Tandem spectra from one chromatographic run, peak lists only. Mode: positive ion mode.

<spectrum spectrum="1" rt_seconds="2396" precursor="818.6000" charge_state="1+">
<mz>183.997 185.019 186.000 550.344 551.368 552.387 633.635 759.543</mz>
<ab>100 16 3 5 10 3 7 9</ab>
</spectrum>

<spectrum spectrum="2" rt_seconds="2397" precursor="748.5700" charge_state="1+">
<mz>184.073 185.077 186.078</mz>
<ab>100 24 10</ab>
</spectrum>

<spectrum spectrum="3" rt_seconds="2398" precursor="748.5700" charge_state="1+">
<mz>184.035 185.019 186.023 359.278 361.277 364.271 388.284 390.305 624.573 730.573</mz>
<ab>89 26 9 28 4 5 17 100 3 19</ab>
</spectrum>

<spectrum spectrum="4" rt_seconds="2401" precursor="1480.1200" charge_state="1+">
<mz>690.578 720.578 721.627 722.613 732.683 733.594 734.586 746.604 747.610 748.701 758.609 759.641 760.628 790.675</mz>
<ab>71 49 80 39 54 86 55 52 100 67 51 94 68 91</ab>
</spectrum>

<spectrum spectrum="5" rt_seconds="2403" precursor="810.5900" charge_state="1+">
<mz>184.021 184.999 185.998 528.311</mz>
<ab>100 13 3 4</ab>
</spectrum>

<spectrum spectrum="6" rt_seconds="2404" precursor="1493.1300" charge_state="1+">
<mz>720.687 733.655 734.666 746.606 747.629 759.582 760.741 761.707 772.678 773.816 929.790 930.748 1434.144</mz>
<ab>4 6 5 100 100 4 16 16 6 3 3 7 7</ab>
</spectrum>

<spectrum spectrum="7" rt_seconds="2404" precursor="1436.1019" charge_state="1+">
<mz>690.596 704.719 716.637 720.608 746.620 760.655 873.570 929.669</mz>
<ab>100 10 9 6 98 14 6 9</ab>
</spectrum>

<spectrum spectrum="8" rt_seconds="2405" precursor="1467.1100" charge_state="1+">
<mz>720.608 721.633 733.751 734.611 735.612 746.620 747.676 748.786 760.601 761.608 903.706 904.759 930.728 1408.241</mz>
<ab>100 81 5 16 14 98 99 4 16 14 5 3 5 12</ab>
</spectrum>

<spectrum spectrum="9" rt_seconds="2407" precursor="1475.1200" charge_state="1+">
<mz>690.612 691.604 705.712 716.728 717.605 758.692 759.628 784.657 785.677 798.721 799.784 941.748 968.790 1416.185</mz>
<ab>79 67 12 24 29 37 26 82 100 9 14 11 7 9</ab>
</spectrum>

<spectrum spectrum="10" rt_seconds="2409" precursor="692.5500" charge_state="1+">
<mz>184.036 185.012 186.025 636.480</mz>
<ab>100 20 9 13</ab>
</spectrum>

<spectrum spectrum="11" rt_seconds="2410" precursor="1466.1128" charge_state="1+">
<mz>707.654 720.624 732.601 733.705 734.675 746.624 747.634 759.776 760.614 903.831 929.762 1407.228</mz>
<ab>3 94 5 6 16 100 4 4 16 5 6 5</ab>
</spectrum>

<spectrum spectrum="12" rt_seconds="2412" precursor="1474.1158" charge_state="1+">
<mz>690.592 691.650 692.687 704.691 716.608 758.619 772.722 783.708 784.649 798.754 967.670 1415.142</mz>
<ab>68 3 3 8 24 27 3 4 100 12 9 8</ab>
</spectrum>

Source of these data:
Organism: Homo sapiens
Instrument: LTQ Orbitrap Velos
Preparation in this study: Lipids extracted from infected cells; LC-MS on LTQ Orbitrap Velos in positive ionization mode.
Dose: MOI 5
Time: 12 h post-infection
Method: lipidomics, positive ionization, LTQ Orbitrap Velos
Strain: 2B4
Treatment: mock infection
Material: cells
Dataset: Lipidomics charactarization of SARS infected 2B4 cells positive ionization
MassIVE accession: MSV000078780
